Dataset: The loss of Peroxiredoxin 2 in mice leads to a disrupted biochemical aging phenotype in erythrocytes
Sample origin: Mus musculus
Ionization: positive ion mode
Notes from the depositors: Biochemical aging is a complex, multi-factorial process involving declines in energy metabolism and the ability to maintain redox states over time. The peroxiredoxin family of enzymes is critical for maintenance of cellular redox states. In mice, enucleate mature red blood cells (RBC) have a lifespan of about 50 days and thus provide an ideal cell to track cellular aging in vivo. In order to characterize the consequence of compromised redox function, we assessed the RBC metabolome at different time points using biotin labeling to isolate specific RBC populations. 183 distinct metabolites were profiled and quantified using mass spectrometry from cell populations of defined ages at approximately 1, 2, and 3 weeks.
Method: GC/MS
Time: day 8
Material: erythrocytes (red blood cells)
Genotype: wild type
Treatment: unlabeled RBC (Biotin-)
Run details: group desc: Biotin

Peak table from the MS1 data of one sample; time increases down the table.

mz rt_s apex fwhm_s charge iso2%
197.5 181 8.2e4 3 - -
248.5 181 7.2e4 2 - -
226.6 182 8.0e4 2 - -
209.1 183 1.3e5 2 - -
204.1 183 2.5e5 2 - -
160.2 183 1.2e5 1 - -
201.6 183 6.7e4 1 - -
203.9 183 1.5e5 2 - -
174.6 184 7.8e4 2 - -
121.7 184 9.8e4 3 - -
172.3 185 7.9e4 2 - -
80.9 185 1.4e5 2 - -
280.7 186 1.3e5 2 - -
158.0 186 1.1e5 1 - -
133.2 187 2.2e5 3 - -
166.1 187 2.1e5 2 - -
119.8 187 1.8e5 2 - -
53.1 187 1.0e5 2 - -
280.3 187 7.2e4 1 - -
159.2 187 2.9e5 1 - -
68.5 187 1.6e5 4 - -
282.1 187 6.8e4 6 - -
142.2 187 1.2e5 1 - -
66.6 187 7.9e4 3 - -
185.4 188 1.3e5 2 - -
206.5 188 2.4e5 2 - -
68.1 188 8.9e4 2 - -
257.3 188 2.4e5 2 - -
150.1 188 1.6e5 1 - -
89.8 189 7.5e4 1 - -
99.0 189 7.1e4 5 - -
208.2 189 1.4e5 3 - -
243.4 189 8.6e4 2 - -
161.1 189 9.1e4 1 - -
209.1 190 1.5e5 1 - -
170.3 190 8.6e4 2 - -
95.7 190 8.7e4 2 - -
179.2 190 9.8e4 1 - -
139.0 190 1.9e5 1 1 27
64.9 190 1.3e5 1 - -
115.7 190 1.0e5 2 - -
96.2 190 9.9e4 1 - -
62.2 190 9.6e4 1 - -
283.3 190 9.4e4 2 - -
118.1 190 6.8e4 2 - -
183.1 191 3.1e5 1 - -
52.1 191 3.0e5 1 - -
115.1 191 2.7e5 1 - -
65.1 191 2.3e5 2 - -
103.0 191 1.9e5 1 - -
67.0 191 1.7e5 1 - -
138.9 191 1.7e5 2 1 -
51.1 191 1.6e5 1 - -
105.0 191 1.3e5 1 - -
119.1 191 1.3e5 4 - -
92.1 191 1.2e5 1 - -
122.9 191 1.2e5 2 - -
130.2 191 1.1e5 2 - -
53.1 191 9.5e4 1 - -
180.1 191 7.6e4 1 - -
107.1 191 7.6e4 1 - -
61.1 191 7.6e4 2 - -
121.1 191 7.4e4 1 - -
138.0 191 7.2e4 1 - -
88.1 191 6.7e4 2 - -
162.7 192 6.3e4 2 - -
120.5 192 8.9e4 1 - -
206.7 193 2.9e5 2 - -
241.8 193 1.1e5 3 - -
280.3 193 6.6e4 2 - -
146.0 194 1.0e5 3 - -
79.1 194 8.9e4 1 - -
65.6 194 6.7e4 2 - -
133.3 195 1.2e5 2 - -
96.1 195 1.0e5 4 - -
257.0 195 7.0e4 2 - -
71.0 196 1.5e5 5 - -
133.9 196 8.4e4 2 - -
133.1 196 2.7e5 1 - -
150.0 196 1.6e5 1 - -
175.1 196 1.0e5 1 - -
103.1 196 6.7e4 2 - -
118.6 196 6.3e4 1 - -
117.1 197 2.4e5 1 - -
85.1 197 7.7e4 2 - -
86.2 197 1.3e5 3 - -
116.9 197 1.3e5 2 - -
158.2 197 1.1e5 2 - -
143.1 197 1.1e5 2 - -
128.1 197 1.0e5 2 - -
54.1 197 9.4e4 2 - -
83.2 197 7.4e4 2 - -
68.1 197 7.4e4 3 - -
61.1 197 6.7e4 4 - -
115.2 197 1.2e5 2 - -
158.0 197 8.2e4 3 - -
92.9 197 6.5e4 4 - -
280.9 198 2.8e5 2 - -
145.2 198 1.5e5 2 - -
206.3 198 1.1e5 4 - -
88.0 198 9.1e4 1 - -
205.2 198 9.3e4 1 - -
196.2 198 8.3e4 1 - -
115.1 198 7.1e4 3 - -
114.1 198 6.8e4 2 - -
102.8 198 6.5e4 2 - -
204.2 198 2.9e5 1 - -
134.1 198 6.5e4 1 - -
99.6 199 1.5e5 1 - -
186.9 200 9.2e4 1 - -
209.1 201 1.1e5 9 - -
104.0 201 7.9e4 2 - -
130.5 201 7.5e4 2 - -
267.1 201 6.8e4 3 1 -
99.1 201 2.0e5 1 - -
68.3 201 9.1e4 1 - -
142.3 201 6.4e4 1 - -
191.6 201 1.9e5 2 - -
265.0 202 7.3e4 1 - -
87.7 202 6.8e4 2 - -
133.1 202 1.9e5 2 - -
52.2 202 1.8e5 1 - -
135.1 202 1.0e5 1 - -
51.1 202 7.6e4 2 - -
87.0 202 2.6e5 3 - -
113.1 202 2.2e5 1 - -
67.0 202 1.8e5 2 - -
187.4 202 1.8e5 2 - -
194.1 202 1.1e5 3 1 16
202.2 202 8.8e4 1 - -
283.2 202 6.8e4 2 - -
96.7 203 7.5e4 1 - -
242.2 204 8.3e4 2 - -
154.9 204 7.9e4 1 - -
141.1 204 1.8e5 1 - -
156.5 204 1.4e5 2 - -
65.4 204 1.1e5 2 - -
63.8 204 1.0e5 1 - -
128.2 204 8.6e4 1 - -
89.1 204 7.4e4 2 - -
54.1 204 3.0e5 2 - -
114.0 204 2.0e5 1 - -
129.1 204 1.4e5 2 - -
53.1 204 1.3e5 2 - -
156.0 204 1.3e5 2 - -
98.2 204 1.1e5 1 - -
127.7 204 8.4e4 1 - -
139.9 204 6.4e4 1 - -
67.1 205 1.6e5 2 - -
99.1 205 1.5e5 2 - -
88.1 205 9.0e4 2 - -
140.5 205 6.6e4 2 - -
240.9 205 6.7e4 1 - -
267.2 205 1.2e5 1 1 -
146.3 206 1.3e5 1 - -
149.1 206 1.0e5 3 - -
66.1 206 8.7e4 1 - -
98.2 206 8.2e4 1 - -
128.4 207 1.5e5 1 - -
282.1 207 1.0e5 5 - -
172.2 207 6.4e4 2 - -
283.1 209 8.9e4 3 - -
205.9 209 7.1e4 2 - -
187.6 209 1.9e5 4 - -
146.1 209 2.5e5 1 - -
103.1 209 2.5e5 1 - -
84.1 209 2.3e5 1 - -
170.9 209 2.1e5 2 - -
159.2 209 1.1e5 1 - -
129.1 210 2.9e5 1 - -
132.1 210 2.8e5 1 - -
79.1 210 1.7e5 1 - -
169.6 210 1.6e5 2 - -
128.1 210 1.3e5 1 - -
65.6 210 1.1e5 1 - -
97.2 210 1.0e5 1 - -
80.3 210 9.5e4 1 - -
83.1 210 6.8e4 2 - -
237.1 210 1.4e5 1 - -
169.0 210 6.5e4 2 - -
53.2 210 1.1e5 2 - -
52.1 210 9.4e4 2 - -
68.1 211 3.0e5 1 - -
111.2 211 1.8e5 1 - -
188.6 211 8.8e4 2 - -
186.5 211 6.3e4 3 - -
178.2 212 2.9e5 1 1 12
161.5 212 9.7e4 1 - -
177.2 212 8.8e4 1 - -
119.5 212 7.3e4 3 - -
150.2 212 6.8e4 2 - -
151.1 212 2.5e5 1 - -
162.2 212 2.0e5 2 - -
161.1 212 1.0e5 1 - -
155.0 212 2.6e5 1 - -
169.4 212 2.5e5 2 - -
185.8 212 2.2e5 1 - -
168.7 212 1.3e5 1 - -
79.0 212 1.2e5 2 - -
167.8 212 8.2e4 1 - -
